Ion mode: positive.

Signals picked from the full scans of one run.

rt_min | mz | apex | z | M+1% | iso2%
3.85 | 732.034 | 1.5e1 | - | - | -
3.85 | 145.936 | 1.4e1 | - | - | -
3.85 | 317.537 | 1.1e1 | - | - | -
3.86 | 605.139 | 2.5e1 | - | - | -
3.86 | 675.093 | 2.1e1 | - | - | -
3.86 | 636.065 | 2.0e1 | - | - | -
3.86 | 1214.693 | 1.2e1 | - | - | -
3.86 | 431.278 | 1.1e1 | - | - | -
3.86 | 678.076 | 9.1e0 | - | - | -
3.86 | 924.138 | 2.2e1 | - | - | -
3.86 | 338.050 | 1.4e1 | - | - | -
3.86 | 154.995 | 1.4e1 | - | - | -
3.86 | 574.035 | 9.1e0 | - | - | -
3.87 | 602.126 | 1.0e1 | - | - | -
3.88 | 409.184 | 4.4e1 | - | - | -
3.89 | 207.133 | 1.0e1 | - | - | -
3.90 | 592.110 | 1.0e1 | - | - | -
3.91 | 143.964 | 9.1e0 | - | - | -
3.91 | 589.176 | 9.1e0 | - | - | -
3.92 | 618.061 | 2.1e1 | - | - | -
3.92 | 151.115 | 1.7e1 | - | - | -
3.93 | 102.090 | 1.1e1 | - | - | -
3.94 | 443.130 | 2.9e1 | - | - | -
3.95 | 154.992 | 1.3e1 | - | - | -
3.95 | 649.097 | 1.1e1 | - | - | -
3.98 | 727.202 | 3.1e1 | - | - | -
3.99 | 587.148 | 2.7e1 | - | - | -
3.99 | 115.962 | 1.4e1 | - | - | -
4.00 | 175.152 | 3.1e1 | - | - | -
4.00 | 110.018 | 1.0e1 | - | - | -
4.02 | 100.511 | 1.1e1 | - | - | -
4.03 | 186.958 | 4.1e1 | - | - | -
4.03 | 111.021 | 3.8e1 | - | - | -
4.03 | 111.985 | 2.6e1 | - | - | -
4.03 | 115.966 | 2.2e1 | - | - | -
4.03 | 156.970 | 1.4e1 | - | - | -
4.03 | 145.934 | 1.1e1 | - | - | -
4.05 | 182.971 | 1.6e1 | - | - | -
4.05 | 158.006 | 1.1e1 | - | - | -
4.06 | 653.316 | 2.3e1 | - | - | -
4.06 | 143.962 | 9.1e0 | - | - | -
4.07 | 618.569 | 3.5e1 | - | - | -
4.07 | 139.023 | 1.0e1 | - | - | -
4.08 | 900.633 | 3.8e1 | - | - | -
4.08 | 171.993 | 1.1e1 | - | - | -
4.08 | 330.549 | 3.8e1 | - | - | -
4.08 | 445.113 | 3.8e1 | - | - | -
4.08 | 593.613 | 2.8e1 | - | - | -
4.08 | 310.039 | 2.5e1 | - | - | -
4.08 | 660.097 | 2.4e1 | - | - | -
4.08 | 1717.456 | 2.1e1 | - | - | -
4.08 | 669.078 | 1.9e1 | - | - | -
4.08 | 280.026 | 1.7e1 | - | - | -
4.08 | 111.982 | 1.5e1 | - | - | -
4.08 | 616.068 | 1.2e1 | - | - | -
4.08 | 130.011 | 1.0e1 | - | - | -
4.09 | 1746.384 | 4.6e1 | 1 | 136 | 98
4.09 | 603.115 | 2.8e1 | - | - | -
4.09 | 900.139 | 2.0e1 | - | - | -
4.09 | 1154.282 | 2.0e1 | - | - | -
4.09 | 727.219 | 1.5e1 | - | - | -
4.09 | 528.032 | 1.0e1 | - | - | -
4.09 | 532.079 | 9.1e0 | - | - | -
4.10 | 667.087 | 3.5e1 | - | - | -
4.10 | 330.554 | 3.4e1 | - | - | -
4.10 | 708.066 | 2.4e1 | 1 | 46 | -
4.10 | 1751.383 | 1.4e1 | - | - | -
4.10 | 901.637 | 1.2e1 | 2 | 122 | -
4.11 | 611.153 | 4.6e1 | 1 | 33 | -
4.11 | 594.626 | 1.4e1 | - | - | -
4.12 | 563.203 | 2.3e1 | - | - | -
4.13 | 611.165 | 3.8e1 | - | - | -
4.13 | 1068.186 | 3.6e1 | - | - | -
4.13 | 842.620 | 1.3e1 | - | - | -
4.14 | 186.960 | 3.3e1 | - | - | -
4.14 | 1515.269 | 2.9e1 | - | - | -
4.14 | 919.203 | 2.6e1 | - | - | -
4.14 | 1071.189 | 1.1e1 | - | - | -
4.14 | 465.108 | 4.1e1 | - | - | -
4.14 | 636.080 | 9.1e0 | - | - | -
4.15 | 492.106 | 3.3e1 | - | - | -
4.15 | 158.006 | 1.1e1 | - | - | -
4.16 | 773.193 | 3.8e1 | - | - | -
4.17 | 492.115 | 3.3e1 | - | - | -
4.18 | 588.144 | 4.0e1 | - | - | -
4.18 | 330.549 | 3.0e1 | - | - | -
4.18 | 310.038 | 2.0e1 | - | - | -
4.19 | 591.614 | 1.9e1 | - | - | -
4.19 | 774.195 | 9.1e0 | - | - | -
4.20 | 159.968 | 1.5e1 | - | - | -
4.20 | 112.965 | 1.3e1 | - | - | -
4.21 | 159.102 | 2.8e1 | - | - | -
4.22 | 757.221 | 2.0e1 | - | - | -
4.22 | 145.936 | 1.7e1 | - | - | -
4.22 | 169.982 | 1.4e1 | - | - | -
4.22 | 114.968 | 1.2e1 | - | - | -
4.24 | 575.060 | 1.0e1 | - | - | -
4.24 | 130.006 | 9.1e0 | - | - | -
4.25 | 563.044 | 2.8e1 | - | - | -
4.25 | 501.074 | 1.5e1 | - | - | -
4.25 | 156.974 | 1.2e1 | - | - | -
4.25 | 516.034 | 4.6e1 | - | - | -
4.25 | 517.049 | 3.6e1 | - | - | -
4.26 | 947.226 | 4.8e1 | - | - | -
4.26 | 279.538 | 1.9e1 | - | - | -
4.29 | 449.104 | 3.8e1 | - | - | -
4.29 | 1110.174 | 1.8e1 | 1 | 94 | -
4.30 | 621.622 | 1.3e1 | - | - | -
4.30 | 648.579 | 3.0e1 | 1 | 53 | -
4.30 | 553.311 | 1.0e1 | - | - | -
4.31 | 633.117 | 2.8e1 | - | - | -
4.31 | 694.084 | 1.8e1 | - | - | -
4.32 | 317.063 | 3.2e1 | - | - | -
4.34 | 141.961 | 4.8e1 | - | - | -
4.34 | 112.963 | 1.0e1 | - | - | -
4.35 | 449.108 | 2.2e1 | - | - | -
4.35 | 112.016 | 1.8e1 | - | - | -
4.37 | 112.019 | 1.3e1 | - | - | -
4.39 | 158.002 | 1.2e1 | - | - | -
4.40 | 426.020 | 4.2e1 | - | - | -
4.40 | 621.210 | 2.0e1 | - | - | -
4.40 | 611.164 | 1.5e1 | - | - | -
4.41 | 799.144 | 3.0e1 | - | - | -
4.41 | 577.155 | 2.2e1 | - | - | -
4.41 | 547.205 | 2.1e1 | - | - | -
4.41 | 396.105 | 2.0e1 | - | - | -
4.41 | 449.098 | 1.4e1 | - | - | -
4.41 | 364.027 | 1.9e1 | - | - | -
4.42 | 409.187 | 2.2e1 | - | - | -
4.42 | 665.079 | 2.2e1 | - | - | -
4.42 | 207.141 | 2.0e1 | - | - | -
4.42 | 652.121 | 9.1e0 | - | - | -
4.43 | 841.126 | 3.5e1 | - | - | -
4.43 | 628.440 | 2.5e1 | - | - | -
4.43 | 143.958 | 9.9e0 | - | - | -
4.44 | 1303.278 | 2.8e1 | - | - | -
4.44 | 1465.315 | 1.8e1 | - | - | -
4.44 | 559.045 | 1.5e1 | - | - | -
4.45 | 159.967 | 9.5e0 | - | - | -
4.46 | 186.960 | 4.4e1 | - | - | -
4.46 | 182.975 | 1.8e1 | - | - | -
4.46 | 145.932 | 1.3e1 | - | - | -
4.48 | 169.975 | 1.6e1 | - | - | -
4.48 | 593.153 | 1.4e1 | - | - | -
4.49 | 736.736 | 2.7e1 | - | - | -
4.49 | 110.020 | 1.5e1 | - | - | -
4.49 | 236.947 | 1.2e1 | - | - | -
4.50 | 248.976 | 1.5e1 | - | - | -
4.51 | 155.035 | 3.2e1 | - | - | -
4.52 | 139.026 | 1.2e1 | - | - | -
4.52 | 483.243 | 9.1e0 | - | - | -
4.52 | 100.506 | 9.1e0 | - | - | -
4.52 | 482.246 | 2.8e1 | - | - | -
4.52 | 112.015 | 1.7e1 | - | - | -
4.52 | 142.958 | 9.1e0 | - | - | -
4.53 | 405.122 | 2.9e1 | - | - | -
4.54 | 248.973 | 1.6e1 | - | - | -
4.55 | 158.007 | 1.4e1 | - | - | -
4.56 | 171.997 | 1.7e1 | - | - | -
4.57 | 596.162 | 3.2e1 | - | - | -
4.57 | 169.983 | 1.4e1 | - | - | -
4.57 | 139.989 | 1.3e1 | - | - | -
4.58 | 604.280 | 2.7e1 | - | - | -
4.58 | 154.987 | 1.8e1 | - | - | -
4.58 | 313.066 | 1.2e1 | - | - | -
4.60 | 186.960 | 3.5e1 | - | - | -
4.61 | 577.150 | 2.8e1 | - | - | -
4.62 | 363.143 | 2.0e1 | - | - | -
4.62 | 356.232 | 1.9e1 | - | - | -
4.63 | 348.168 | 3.5e1 | - | - | -
4.63 | 111.983 | 2.5e1 | - | - | -
4.63 | 156.965 | 1.2e1 | - | - | -
4.63 | 100.508 | 1.2e1 | - | - | -
4.63 | 378.092 | 4.4e1 | - | - | -
4.63 | 112.956 | 1.5e1 | - | - | -
4.67 | 741.185 | 3.4e1 | - | - | -
4.67 | 758.183 | 2.2e1 | - | - | -
4.67 | 111.980 | 1.9e1 | - | - | -
4.68 | 311.128 | 4.2e1 | - | - | -
4.68 | 341.139 | 3.6e1 | 1 | 18 | -
4.68 | 156.971 | 1.5e1 | - | - | -
4.68 | 593.153 | 4.7e1 | - | - | -
4.68 | 609.164 | 2.4e1 | - | - | -
4.71 | 271.539 | 2.5e1 | - | - | -
4.72 | 949.168 | 4.4e1 | - | - | -
4.72 | 351.090 | 4.4e1 | - | - | -
4.72 | 549.054 | 1.8e1 | - | - | -
4.73 | 485.095 | 4.7e1 | - | - | -
4.73 | 962.157 | 3.3e1 | - | - | -
4.73 | 445.114 | 2.2e1 | - | - | -
4.73 | 518.055 | 1.3e1 | - | - | -
4.74 | 1409.299 | 2.3e1 | - | - | -
4.74 | 169.979 | 2.0e1 | - | - | -
4.76 | 565.160 | 1.1e1 | - | - | -
4.77 | 625.178 | 1.7e1 | - | - | -
4.78 | 111.987 | 2.4e1 | - | - | -
4.79 | 112.961 | 1.0e1 | - | - | -
4.79 | 115.966 | 1.7e1 | - | - | -
4.81 | 171.993 | 1.2e1 | - | - | -
4.84 | 145.928 | 9.3e0 | - | - | -
